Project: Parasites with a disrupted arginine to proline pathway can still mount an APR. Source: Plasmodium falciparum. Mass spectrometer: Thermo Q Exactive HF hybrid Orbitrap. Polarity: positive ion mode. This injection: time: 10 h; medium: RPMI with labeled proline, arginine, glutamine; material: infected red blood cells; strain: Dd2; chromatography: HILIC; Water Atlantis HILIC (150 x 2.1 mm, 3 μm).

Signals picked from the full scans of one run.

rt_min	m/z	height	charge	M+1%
5.15	653.550	4.2e5	1	53
5.15	98.984	4.2e5	-	-
5.15	766.557	3.1e6	1	42
5.15	198.185	2.6e6	-	-
5.15	573.487	1.8e6	1	40
5.15	775.546	1.6e6	1	45
5.15	549.487	1.2e6	1	35
5.15	589.518	9.8e5	1	39
5.15	493.388	7.1e5	1	29
5.15	467.372	7.1e5	-	-
5.16	158.027	1.8e6	-	-
5.16	747.516	7.0e5	1	40
5.16	141.000	6.5e5	-	-
5.16	794.589	6.0e5	-	-
5.16	750.534	5.9e5	1	27
5.17	196.169	1.9e6	-	-
5.17	466.174	7.1e5	1	26
5.17	449.148	6.7e5	1	23
5.18	198.097	6.7e5	1	8
5.20	158.027	1.9e6	-	-
5.21	268.103	2.0e6	-	-
5.24	198.185	3.6e6	-	-
5.24	158.027	2.0e6	1	7
5.24	100.075	2.9e6	-	-
5.24	216.085	1.1e6	-	-
5.27	283.174	3.3e6	1	13
5.27	102.128	6.0e5	-	-
5.27	158.027	1.8e6	-	-
5.27	269.976	4.2e5	-	-
5.27	100.075	2.9e6	-	-
5.27	505.389	5.5e5	-	-
5.28	305.156	4.2e5	1	13
5.32	100.076	2.8e6	-	-
5.33	279.093	1.1e6	-	-
5.35	669.179	4.8e5	-	-
5.35	198.185	3.9e6	-	-
5.35	250.987	1.9e6	-	-
5.35	616.175	1.2e6	1	40
5.36	100.075	3.0e6	-	-
5.36	195.088	1.1e6	-	-
